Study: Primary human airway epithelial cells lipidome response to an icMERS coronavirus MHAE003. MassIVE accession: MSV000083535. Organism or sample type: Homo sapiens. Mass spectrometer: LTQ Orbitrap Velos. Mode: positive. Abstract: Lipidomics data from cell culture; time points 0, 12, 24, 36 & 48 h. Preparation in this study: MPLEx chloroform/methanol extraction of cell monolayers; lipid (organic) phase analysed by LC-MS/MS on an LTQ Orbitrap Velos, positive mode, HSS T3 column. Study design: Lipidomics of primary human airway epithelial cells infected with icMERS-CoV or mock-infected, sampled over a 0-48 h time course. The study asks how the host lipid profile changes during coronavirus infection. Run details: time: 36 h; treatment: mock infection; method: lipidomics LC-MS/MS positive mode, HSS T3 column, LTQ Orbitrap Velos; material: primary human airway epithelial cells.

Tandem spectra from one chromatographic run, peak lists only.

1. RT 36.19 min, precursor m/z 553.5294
497.324	100
535.524	90
536.496	43
534.675	22
495.376	19
493.442	14
496.332	12
521.622	11
508.502	10
498.054	9
267.195	8
490.587	7
479.448	7
469.321	6
441.430	6
507.400	5
517.528	5
480.435	5
519.579	5
537.379	5
511.476	4
518.537	4

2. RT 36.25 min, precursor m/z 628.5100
475.479	100
517.488	83
543.497	49
431.409	47
613.633	15
557.556	15
614.655	15
487.575	10
461.354	10
500.586	9
610.707	7
556.683	7
611.623	6
573.550	5
364.357	5
388.448	5
363.378	4
516.548	4
502.678	4
599.637	4
474.533	4
476.471	4

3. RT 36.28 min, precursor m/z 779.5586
761.565	100
719.724	43
720.641	30
762.622	29
681.690	27
694.541	27
703.672	26
747.651	18
576.340	16
664.710	16
339.388	16
691.680	16
655.819	15
723.241	14
752.726	14
705.609	14
716.487	13
724.095	12
594.866	12
721.678	12
743.703	12
618.507	11

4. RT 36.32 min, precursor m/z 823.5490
805.690	100
763.739	34
764.854	27
638.908	25
711.577	22
787.632	22
738.345	18
691.670	17
765.842	15
736.592	15
287.058	14
582.283	14
682.712	12
651.648	12
425.714	11
806.676	11
599.484	11
255.320	10
593.421	10
788.633	10
563.617	10
739.403	9

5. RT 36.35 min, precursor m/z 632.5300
519.501	100
520.458	87
518.554	25
477.494	17
433.418	16
476.486	12
545.538	10
432.428	10
546.535	10
434.441	7
478.509	6
521.193	5
489.509	5
463.415	4
490.482	4
364.316	4
544.548	3
365.355	3

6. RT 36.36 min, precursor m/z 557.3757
501.313	100
445.250	87
557.376	34
295.146	18
389.188	7

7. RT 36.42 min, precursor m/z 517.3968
431.405	100
487.469	39
461.391	22
364.334	22
363.352	7
362.338	7
499.480	7
432.078	6
390.374	6
444.436	3

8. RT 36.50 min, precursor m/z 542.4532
542.453	100
456.393	59
499.399	34
413.338	31
387.322	9
469.400	9
385.307	6
430.328	5
486.389	5
471.368	5
441.369	5
527.431	4
344.268	3
387.278	3
415.352	2
301.212	2
524.442	2
357.273	2

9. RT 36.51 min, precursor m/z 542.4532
456.400	100
499.428	43
486.401	17
512.490	13
524.455	12
389.369	12
469.430	11
431.355	9
413.449	8
430.432	8
441.408	7
525.478	6
387.352	6
415.432	4

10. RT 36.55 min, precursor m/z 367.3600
349.379	100
331.343	23
137.122	16
123.073	15
111.082	14
309.355	13
311.205	11
181.124	8
97.131	7
95.098	7
163.194	7
109.078	6
191.172	5
157.077	4
125.068	4
129.084	4
207.132	4
283.222	4
153.124	4
177.089	4
350.275	4
255.186	4

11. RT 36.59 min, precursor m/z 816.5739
631.680	100
798.745	98
782.746	87
799.811	19
184.055	14
675.669	14
283.321	12
227.229	12
704.677	12
780.760	9
808.353	9
764.506	9
702.724	8
757.650	8
630.765	7
685.672	7
344.311	5
674.625	5
756.619	5
561.702	4
711.413	4
684.928	4

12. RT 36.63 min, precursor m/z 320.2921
302.333	100
165.178	42
164.135	41
238.217	41
151.132	33
237.277	31
180.145	27
301.188	23
124.075	22
193.189	22
303.375	22
221.253	20
109.138	20
236.117	19
110.102	18
311.777	16
207.185	15
235.226	13
137.138	13
275.274	11
284.984	11
208.178	10

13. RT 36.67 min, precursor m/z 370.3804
352.330	100
335.322	36
353.222	18
340.400	16
329.036	14
342.398	8
338.247	7
167.189	7
334.353	7
244.227	6
323.400	5
195.046	5
243.191	5
314.373	5
296.345	4
324.365	4
328.211	4
123.094	4

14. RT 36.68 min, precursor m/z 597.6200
299.328	100
300.280	57
298.334	49
579.460	32
489.410	10
505.394	9
487.353	6
597.617	6
541.454	4
580.551	3
251.168	3

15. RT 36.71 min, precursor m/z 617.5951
599.598	100
600.528	82
320.319	77
505.506	61
561.417	36
572.627	35
283.333	28
559.609	26
545.635	19
557.584	18
581.702	14
504.688	12
255.276	11
227.202	11
529.659	8
487.566	8
477.479	8
571.737	8
562.042	7
463.441	7
391.237	7
585.667	6

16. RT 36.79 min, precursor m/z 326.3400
284.324	100
308.334	74
309.350	49
256.258	39
290.337	18
266.292	10
294.334	5
268.327	5
183.126	4
283.109	4
123.152	4
291.290	3
158.118	3

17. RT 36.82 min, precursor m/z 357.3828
296.330	100
185.210	80
272.295	71
213.240	68
313.329	63
212.238	49
207.020	44
215.141	43
260.822	42
110.085	41
229.260	39
192.970	38
90.056	33

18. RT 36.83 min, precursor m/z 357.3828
313.364	100
298.338	92
340.317	14
341.252	8
302.375	6
314.243	4
299.228	3

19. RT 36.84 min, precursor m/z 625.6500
313.360	100
314.358	57
312.361	50
565.611	17
607.557	9
551.534	6
569.417	5
567.561	4

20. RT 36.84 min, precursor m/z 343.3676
232.169	100
313.302	23
172.834	7
233.172	7
326.335	6
106.943	5
326.089	5
147.951	5

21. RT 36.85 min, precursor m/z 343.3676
327.253	100
326.235	50
288.310	22
313.311	18
261.194	16
300.281	16
308.354	12
299.286	11
233.281	8
273.297	7
260.190	7
218.242	7
284.295	6
302.679	6
289.187	5
201.137	5
281.258	4
275.210	4
241.071	4
232.147	4
205.211	4
285.137	4

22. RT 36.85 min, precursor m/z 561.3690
363.172	100
307.109	32
419.234	19
140.143	8
421.400	4
542.491	3

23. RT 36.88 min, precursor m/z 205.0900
187.136	100
149.025	97
188.218	94
135.128	30
163.168	28
145.073	19
143.128	11
161.114	10
121.084	8
162.102	8
147.088	7
178.064	6
102.112	4
163.957	3
125.126	3

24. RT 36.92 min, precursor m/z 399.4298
299.141	100
381.353	50
255.183	16
357.366	16
382.319	12
339.330	11
343.223	11
199.044	11
273.208	10
367.410	6
231.149	5
353.411	5
217.089	4
363.324	4
325.350	4
301.273	4
341.357	3

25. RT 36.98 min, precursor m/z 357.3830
312.379	100
339.413	25
301.321	13
338.411	9
340.348	3

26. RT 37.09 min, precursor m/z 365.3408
365.338	100
113.060	84
109.101	83
123.117	75
137.132	59
151.148	52
95.085	47
137.096	36
155.106	32
97.101	30
123.080	29
347.330	27
165.164	26
111.117	26
127.075	26
141.091	23
151.112	21
319.336	20
179.143	19
169.122	17
165.127	17
179.179	16

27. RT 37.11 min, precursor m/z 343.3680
299.320	100
312.318	76
325.222	74
298.186	30
287.246	26
217.095	17
259.280	15
311.364	14
240.223	14
243.195	13
326.369	12
175.170	8
233.131	8
232.241	7
203.170	7
185.180	7
313.295	7
301.321	6
286.303	6
199.100	5
245.154	5
285.225	4

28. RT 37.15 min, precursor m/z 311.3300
177.199	100
270.338	93
111.147	67
283.333	65
285.031	55
125.036	55
212.171	53
195.195	41
173.171	37
198.989	33
115.089	32
237.150	23
213.076	21
197.154	18
127.162	15
95.101	15
294.260	11

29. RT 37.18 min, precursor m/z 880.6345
227.197	100
863.720	11
283.264	11
862.766	5

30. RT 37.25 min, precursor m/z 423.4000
140.030	100
405.410	41
367.333	32
406.370	9
108.032	6
377.366	5
350.349	4
363.314	3
404.483	3
387.292	3

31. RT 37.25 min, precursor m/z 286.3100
286.310	100
268.300	4

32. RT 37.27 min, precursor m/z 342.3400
298.339	100
311.369	62
324.377	42
314.367	7
325.258	7
286.334	5
299.250	4
300.335	4
297.314	3
307.314	3

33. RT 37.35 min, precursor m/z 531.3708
513.379	100
457.366	10
475.314	9
486.345	4
514.333	4
473.517	4

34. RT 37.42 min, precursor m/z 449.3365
431.421	100
419.446	18
393.316	14
413.481	11
391.452	9
389.328	9
123.049	8
432.201	7
403.409	6
349.335	6
430.382	6
421.462	5
405.377	5
417.418	4
327.304	3
109.048	3
137.136	3
179.101	3
323.383	3

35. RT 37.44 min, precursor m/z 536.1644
299.061	100
281.051	54
149.045	52
415.036	42
344.976	22
167.055	20
359.028	14
223.063	9
221.084	9
341.017	7
239.094	5
123.117	5
140.144	5
109.101	4

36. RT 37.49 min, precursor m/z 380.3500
352.389	100
362.325	19
270.340	9
353.006	5
363.274	4

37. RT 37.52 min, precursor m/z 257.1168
257.117	100
201.054	19

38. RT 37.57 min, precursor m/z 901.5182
641.634	100
575.707	90
883.694	81
716.751	53
788.869	33
816.766	23
841.678	18
789.857	15
843.675	13
782.706	11
547.519	10
857.536	10
867.675	10
755.754	10
884.532	10
787.681	9
659.609	9
781.712	8
604.365	8
642.542	8
671.880	8
573.301	7

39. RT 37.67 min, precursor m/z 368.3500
350.372	100
270.341	56
340.376	33
332.345	13
312.345	8
351.265	8
112.056	6
137.165	5
298.372	5
97.129	4
337.380	4
326.243	4
310.340	4
353.373	4
284.343	3
311.306	3

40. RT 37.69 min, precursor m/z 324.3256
306.279	100
279.162	79
254.273	70
293.338	57
268.229	54
226.227	53
282.294	41
242.185	36
198.162	30
307.320	29
142.169	27
267.275	24
184.136	24
264.282	22
97.130	20
109.090	20
114.085	18
179.209	16
95.132	15
296.365	15
123.119	14
208.133	12

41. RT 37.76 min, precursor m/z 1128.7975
255.204	100
1112.032	23
227.170	14
1111.429	8
387.366	5
359.343	4
299.299	3

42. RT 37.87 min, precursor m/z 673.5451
476.490	100
561.509	33
613.596	32
502.516	13
617.459	11
655.629	10
364.336	8
614.646	7
518.375	5
599.681	4
615.639	3

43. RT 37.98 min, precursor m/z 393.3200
309.302	100
365.347	70
375.452	21
376.359	16
337.355	10
309.913	6
281.292	5
253.267	4
307.314	4

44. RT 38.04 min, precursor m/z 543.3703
487.331	100
525.475	74
498.358	69
524.550	31
526.342	16
486.529	15
485.435	13
497.462	13
483.467	10
480.483	6
508.438	6
479.533	5
431.387	5
469.466	5
412.500	5
337.203	4
291.112	4
501.395	4
484.431	4
507.483	4
426.494	4
496.465	3

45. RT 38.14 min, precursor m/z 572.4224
514.407	100
554.604	92
485.407	40
516.384	37
555.537	32
553.601	31
515.358	26
536.650	18
563.261	9
460.475	8
537.580	8
513.539	8
496.538	8
491.515	7
318.328	7
484.671	7
311.353	7
487.402	6
470.514	6
509.608	6
512.594	6
526.632	6

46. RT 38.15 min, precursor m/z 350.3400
112.038	100
332.359	52
84.112	34
266.239	32
238.258	30
252.286	27
280.265	26
294.293	23
224.176	20
308.370	19
305.302	16
210.245	16
182.174	12
333.258	11
196.247	11
290.280	8
236.270	6
151.191	6
221.167	5
123.163	5
248.275	4
98.136	4

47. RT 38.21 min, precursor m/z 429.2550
374.196	100
373.192	26
429.254	19
318.133	10
311.294	8
317.130	5
412.362	4

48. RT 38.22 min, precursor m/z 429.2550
374.189	100
373.221	29
412.364	27
411.421	11
342.055	7
311.310	7
402.459	6
375.032	5
413.360	4
385.425	4
320.967	3
318.243	3

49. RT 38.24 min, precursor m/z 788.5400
770.620	100
603.610	76
754.643	35
184.028	25
771.623	7
676.593	5
752.594	5
675.630	5
434.253	5
461.384	4
433.162	3

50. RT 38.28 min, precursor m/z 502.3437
485.379	100
484.504	75
446.373	27
483.470	17
457.561	11
445.366	10
456.553	8
417.071	8
371.387	7
191.902	7
487.526	7
442.449	7
390.376	6
472.427	6
385.434	6
466.444	5
363.433	4
439.520	4
220.127	4
467.346	4
493.975	4
486.000	4

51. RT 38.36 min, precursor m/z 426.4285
370.336	100
408.451	91
409.422	71
369.335	19
366.403	17
127.088	17
267.329	12
380.442	12
396.443	11
183.185	10
211.207	9
258.161	6
391.475	5
381.438	5
298.334	5
352.434	5
257.207	4
239.249	4
371.347	4

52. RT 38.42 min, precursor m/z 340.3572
284.304	100
322.337	60
267.264	35
282.285	26
242.267	22
296.331	17
323.236	9
294.351	7
304.376	6
249.285	5
266.311	5
281.286	3
228.259	3

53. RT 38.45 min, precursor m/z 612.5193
597.604	100
556.569	89
475.490	41
357.086	35
500.551	23
594.616	22
355.083	19
356.114	12
540.576	11
598.617	9
555.596	5
595.578	5
557.523	5
579.206	4
363.362	4
444.377	4
549.488	3

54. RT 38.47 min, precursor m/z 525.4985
507.549	100
469.454	50
508.485	36
467.435	21
480.539	21
465.463	18
255.218	16
506.826	12
509.180	9
478.418	9
462.527	8
483.427	8
451.536	8
423.430	8
490.525	8
468.697	7
493.575	7
393.469	7
479.666	6
489.575	6
407.491	6
377.414	6

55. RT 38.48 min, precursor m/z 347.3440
329.348	100
161.061	28
135.086	26
175.110	14
149.131	13
177.169	11
263.292	9
163.135	9
221.266	8
291.285	8
207.170	8
247.254	7
125.168	7
137.108	7
179.225	7
203.140	7
217.231	5
189.202	5
245.241	5
193.184	5
95.079	5
235.277	5

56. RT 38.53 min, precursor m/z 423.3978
367.294	100
405.393	45
377.395	8
387.378	7
363.195	5
151.074	4
137.076	4
404.690	4
406.405	3
349.373	3
279.237	3
368.109	3

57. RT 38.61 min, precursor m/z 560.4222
542.498	100
515.420	92
473.337	69
541.469	62
442.423	34
504.348	26
503.447	25
502.586	23
441.293	17
543.465	17
498.482	12
516.432	11
497.327	11
500.562	10
475.378	9
308.308	8
514.554	7
485.477	6
448.431	6
523.652	6
517.389	5
525.459	5

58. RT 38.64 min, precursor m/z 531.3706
473.408	100
514.524	48
513.555	30
476.358	15
515.504	12
475.386	12
487.489	10
447.505	8
474.351	6
497.396	5
469.525	5
490.497	4
433.530	4
500.442	4
459.511	4
429.427	4
417.417	3
378.397	3
488.581	3
485.672	3
489.535	3
329.346	3

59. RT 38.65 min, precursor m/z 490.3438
472.505	100
473.490	39
270.310	17
471.700	14
445.491	12
455.322	9
427.294	9
454.288	7
433.757	7
377.460	7
364.324	6
348.400	6
460.461	6
405.380	6
443.512	5
448.482	5
417.465	5
391.333	5
416.445	4
406.308	4
357.229	4
449.178	3

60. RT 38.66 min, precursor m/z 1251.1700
1233.850	100
1233.072	62
1191.700	55
1163.993	50
1207.471	49
1216.183	42
1104.453	42
960.732	37
1087.990	32
1215.011	31
1036.743	31
888.749	30
983.100	30
1223.849	29
547.553	28
607.204	27
1194.778	26
1165.898	26
840.567	26
520.318	25
789.391	23
1012.749	23
